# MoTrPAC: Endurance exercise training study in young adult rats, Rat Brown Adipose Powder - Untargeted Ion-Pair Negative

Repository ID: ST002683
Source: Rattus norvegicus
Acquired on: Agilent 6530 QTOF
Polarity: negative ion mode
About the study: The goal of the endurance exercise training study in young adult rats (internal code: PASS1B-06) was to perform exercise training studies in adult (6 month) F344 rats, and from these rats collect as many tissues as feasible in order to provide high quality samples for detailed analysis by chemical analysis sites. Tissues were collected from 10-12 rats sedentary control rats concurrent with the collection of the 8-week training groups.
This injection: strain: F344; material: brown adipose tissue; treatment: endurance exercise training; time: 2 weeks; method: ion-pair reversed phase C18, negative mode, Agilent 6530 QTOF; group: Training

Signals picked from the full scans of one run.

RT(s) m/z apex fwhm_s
832 496.304 6.8e3 7
832 699.021 3.4e3 15
832 769.036 2.6e3 8
832 581.009 2.3e3 12
832 706.032 2.3e3 8
833 287.122 9.7e3 5
833 514.360 2.9e3 4
833 621.013 2.5e3 13
833 609.005 2.2e3 10
835 475.284 3.9e3 4
835 714.030 2.7e3 9
836 426.261 3.9e3 5
837 499.285 7.7e3 6
837 1171.057 2.2e3 10
839 411.249 9.9e3 6
839 920.240 5.9e3 6
839 953.044 3.9e3 63
839 1181.056 2.3e3 16
839 473.221 2.2e3 18
841 996.739 9.2e3 15
841 1081.716 7.7e3 15
841 1038.021 3.6e3 58
841 484.277 2.8e3 18
841 1131.054 2.5e3 12
841 1109.054 2.5e3 16
841 544.280 2.3e3 16
841 1113.053 2.3e3 13
841 1185.061 2.3e3 15
841 1179.054 2.2e3 8
841 1093.048 2.2e3 9
841 1041.048 2.2e3 14
841 969.037 2.1e3 11
842 231.935 5.0e3 7
843 1127.051 2.2e3 18
844 401.884 9.5e3 7
844 996.704 8.4e3 7
844 1103.007 2.9e3 7
844 1035.007 2.7e3 7
844 1019.007 2.5e3 7
844 1189.019 2.4e3 7
845 979.984 6.6e3 7
845 389.294 3.6e3 7
845 1143.014 3.0e3 7
845 1083.019 2.8e3 11
845 1121.010 2.6e3 7
845 1197.020 2.5e3 7
845 1125.014 2.5e3 7
845 1161.018 2.4e3 7
845 910.968 2.2e3 27
846 1145.009 3.0e3 5
846 1049.001 2.7e3 7
846 1033.005 2.1e3 7
847 1062.995 2.7e3 29
847 1056.995 2.6e3 30
848 1174.998 3.0e3 31
848 1025.005 2.3e3 14
848 962.980 2.2e3 8
848 789.156 2.1e3 5
849 130.940 9.4e3 59
849 280.147 3.5e3 33
849 1119.004 3.4e3 10
849 1092.993 3.0e3 29
849 1109.005 2.9e3 11
849 1007.002 2.4e3 8
849 1020.991 2.4e3 31
849 1088.004 2.3e3 6
850 911.724 1.1e4 19
850 868.025 4.2e3 20
850 1104.995 3.3e3 28
850 1143.000 3.3e3 24
850 1146.993 3.2e3 29
850 1131.012 3.1e3 14
850 467.267 3.1e3 19
850 1128.999 3.1e3 31
850 1088.989 3.1e3 27
850 1054.995 2.8e3 32
850 1034.991 2.7e3 29
850 1090.014 2.4e3 11
851 1166.643 7.7e3 19
851 1037.982 4.8e3 29
851 1116.995 3.7e3 25
851 1158.996 3.2e3 32
851 1126.997 3.2e3 31
851 1071.001 3.2e3 9
851 1095.001 2.9e3 23
851 1046.998 2.9e3 34
851 1055.006 2.8e3 12
851 1031.002 2.7e3 13
851 1004.003 2.7e3 9
851 1065.001 2.6e3 27
851 1043.008 2.5e3 12
851 1044.992 2.4e3 33
851 1106.021 2.3e3 9
851 995.989 2.1e3 9
852 1111.001 3.2e3 33
852 1187.004 3.1e3 16
852 1191.002 3.0e3 23
852 996.994 2.6e3 26
852 1050.990 2.5e3 31
852 1024.007 2.4e3 5
